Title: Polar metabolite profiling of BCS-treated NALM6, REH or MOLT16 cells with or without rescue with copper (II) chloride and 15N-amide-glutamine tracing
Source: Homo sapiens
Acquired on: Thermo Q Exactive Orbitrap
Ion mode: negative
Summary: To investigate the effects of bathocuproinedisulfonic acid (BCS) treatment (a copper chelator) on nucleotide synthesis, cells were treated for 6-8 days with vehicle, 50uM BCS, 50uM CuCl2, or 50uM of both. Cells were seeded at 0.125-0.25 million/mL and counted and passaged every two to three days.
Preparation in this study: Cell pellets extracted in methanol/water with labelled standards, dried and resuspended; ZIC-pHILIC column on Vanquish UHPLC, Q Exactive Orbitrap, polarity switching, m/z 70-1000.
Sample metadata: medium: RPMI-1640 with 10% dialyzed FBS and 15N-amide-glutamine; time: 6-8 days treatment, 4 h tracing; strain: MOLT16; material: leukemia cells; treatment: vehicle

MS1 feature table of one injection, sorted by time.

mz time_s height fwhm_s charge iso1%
259.027 513 1.7e5 4 - -
375.057 513 1.7e5 4 - -
397.007 513 1.6e5 6 - -
321.066 513 1.6e5 42 - -
318.052 513 1.6e5 10 - -
371.047 514 5.9e5 16 - -
362.042 515 2.9e6 13 - -
379.033 515 2.5e6 12 1 13
344.031 515 2.4e6 8 - -
85.030 515 1.5e6 18 - -
200.021 515 1.1e6 18 - -
390.049 515 1.0e6 11 1 21
378.037 515 9.8e5 10 - -
247.047 515 9.6e5 16 - -
222.993 515 5.8e5 7 - -
301.038 515 5.7e5 6 - -
204.971 515 5.7e5 9 - -
361.023 515 5.5e5 12 - -
408.060 515 4.0e5 10 - -
435.060 515 3.7e5 9 - -
389.054 515 3.6e5 10 - -
378.998 515 3.2e5 8 - -
408.047 515 3.0e5 11 - -
358.017 515 3.0e5 7 - -
491.049 515 2.7e5 4 - -
407.064 515 2.6e5 17 - -
495.081 515 2.6e5 4 - -
300.041 515 2.4e5 4 - -
312.011 515 2.3e5 10 - -
246.058 515 2.2e5 4 - -
285.048 515 2.1e5 4 - -
328.992 515 2.0e5 9 - -
467.086 515 1.9e5 4 - -
437.075 515 1.9e5 4 - -
314.021 515 1.8e5 9 - -
409.044 516 8.7e5 14 - -
365.043 516 3.5e5 13 - -
350.042 516 3.4e5 13 - -
586.993 516 2.6e5 13 - -
352.042 516 1.8e5 16 - -
145.006 516 1.3e6 13 - -
116.009 516 1.2e6 15 - -
154.016 516 1.1e6 88 - -
140.985 516 5.6e5 12 - -
244.047 516 3.9e5 13 - -
398.058 516 3.1e5 9 - -
290.089 516 2.0e5 3 - -
373.079 516 2.0e5 19 - -
360.027 516 1.9e5 10 - -
361.040 516 1.5e5 9 - -
439.074 516 1.5e5 9 - -
308.991 516 1.5e5 4 - -
367.052 516 1.4e5 7 - -
338.073 516 1.4e5 6 - -
130.024 518 2.0e6 12 - -
208.987 518 1.1e6 26 - -
405.029 518 6.7e5 7 1 26
134.047 518 6.6e5 13 - -
281.028 518 4.7e5 4 - -
264.073 518 3.8e5 13 - -
297.023 518 3.6e5 11 - -
73.030 518 2.8e5 9 - -
343.029 518 2.3e5 7 - -
410.047 518 2.1e5 13 - -
249.063 518 2.0e5 4 - -
377.017 518 2.0e5 7 - -
248.050 518 2.0e5 4 - -
296.016 518 1.8e5 7 - -
233.155 518 1.8e5 4 - -
273.062 518 1.7e5 4 - -
405.048 518 1.6e5 15 - -
331.012 518 1.5e5 4 - -
228.010 519 3.3e5 8 - -
406.044 519 4.2e5 12 - -
215.034 519 3.1e5 9 - -
92.928 519 3.0e5 9 - -
423.060 519 2.4e5 8 - -
402.069 519 1.7e5 7 - -
246.058 519 1.6e5 4 - -
461.075 519 1.6e5 10 - -
335.027 519 1.5e5 4 - -
98.967 521 1.9e6 23 - -
233.031 521 2.1e5 34 - -
292.088 521 1.8e5 4 - -
381.032 521 1.4e5 7 - -
401.066 522 4.0e5 6 - -
400.069 522 1.4e5 6 - -
228.994 522 1.5e6 27 1 10
515.090 522 2.4e5 10 - -
395.083 522 2.2e5 18 1 30
324.066 522 2.1e5 18 - -
293.077 522 1.4e5 13 - -
346.079 522 1.4e5 4 - -
523.100 522 1.4e5 6 - -
423.090 523 7.4e5 9 1 16
393.080 523 4.2e5 9 1 33
130.052 523 2.8e6 6 - -
141.032 523 1.1e6 12 - -
118.053 523 1.1e6 15 - -
231.052 523 9.2e5 12 1 13
307.031 523 4.5e5 19 - -
123.022 523 2.0e5 12 - -
367.058 523 1.9e5 11 - -
345.075 523 1.5e5 6 - -
223.047 523 1.4e5 24 - -
364.058 525 2.2e6 19 - -
242.081 525 1.9e6 16 - -
292.073 525 1.5e6 13 - -
439.149 525 9.6e5 12 1 20
305.052 525 8.9e5 15 - -
179.021 525 6.1e5 22 - -
112.990 525 5.6e5 10 - -
139.053 525 3.6e5 18 - -
391.089 525 3.5e5 15 - -
353.038 525 2.6e5 4 - -
83.025 525 1.5e5 28 - -
484.020 525 1.5e5 6 - -
506.982 525 1.4e5 15 - -
135.058 525 1.4e5 23 - -
234.063 526 1.1e6 13 - -
318.052 526 2.5e5 16 - -
319.048 526 1.1e6 16 1 15
336.063 526 8.4e5 15 - -
375.086 526 8.1e5 9 1 29
294.070 526 5.4e5 15 - -
123.063 526 3.9e5 15 - -
237.062 526 3.6e5 18 - -
333.045 526 3.3e5 16 - -
374.090 526 2.8e5 7 - -
220.047 526 2.8e5 12 - -
294.083 526 2.4e5 16 - -
122.026 526 1.8e5 23 - -
78.959 526 1.8e5 6 - -
420.128 526 1.7e5 10 - -
546.959 526 1.7e5 10 - -
367.100 526 1.6e5 8 - -
403.121 526 1.4e5 13 - -
352.058 528 3.8e5 17 - -
451.091 528 1.7e5 16 - -
353.054 528 1.7e6 19 1 14
165.034 528 1.3e6 9 - -
308.068 528 9.1e5 15 - -
125.026 528 7.0e5 22 - -
165.097 528 6.5e5 7 - -
233.067 528 5.4e5 13 - -
195.052 528 5.2e5 12 - -
215.057 528 4.9e5 16 - -
336.047 528 4.4e5 3 - -
325.042 528 4.1e5 13 - -
310.067 528 3.7e5 16 - -
219.071 528 3.6e5 9 - -
165.032 528 3.4e5 13 - -
223.000 528 3.1e5 12 - -
162.014 528 3.1e5 10 - -
74.025 528 3.0e5 29 - -
397.080 528 2.4e5 8 - -
186.042 528 2.3e5 19 - -
447.139 528 2.0e5 13 - -
405.096 528 1.7e5 9 - -
369.085 528 1.7e5 8 - -
418.113 528 1.5e5 12 - -
386.123 528 1.5e5 16 - -
256.096 529 2.5e6 12 1 9
197.023 529 2.0e6 13 - -
422.144 529 1.7e6 9 1 18
402.118 529 8.9e5 13 - -
187.023 529 5.5e5 13 - -
155.037 529 5.4e5 13 - -
226.050 529 5.1e5 12 - -
143.037 529 4.2e5 18 - -
181.028 529 2.7e5 7 - -
243.084 529 1.9e5 12 - -
295.067 529 1.8e5 13 - -
466.134 529 1.7e5 13 - -
173.047 529 1.6e5 15 - -
355.035 529 1.6e5 6 - -
497.097 529 1.4e5 9 - -
101.005 529 1.4e5 6 - -
353.071 530 7.0e5 11 - -
345.068 530 2.4e5 12 - -
99.009 531 2.0e6 6 - -
448.123 531 5.1e5 17 1 15
269.015 531 4.7e5 16 - -
331.088 531 4.2e5 10 - -
155.994 531 2.4e5 26 - -
469.101 531 2.4e5 15 - -
316.117 531 1.8e5 12 - -
331.556 531 1.8e5 9 - -
153.032 531 1.8e5 26 - -
394.939 531 1.7e5 38 - -
280.974 531 1.4e5 6 - -
251.078 532 1.5e5 23 - -
357.068 532 8.3e5 13 - -
664.119 532 5.0e5 12 1 24
280.029 532 4.1e5 17 - -
373.045 532 3.2e5 8 - -
152.997 532 2.8e5 18 - -
172.011 532 2.6e5 13 - -
155.002 532 2.5e5 10 - -
342.082 532 1.7e5 10 - -
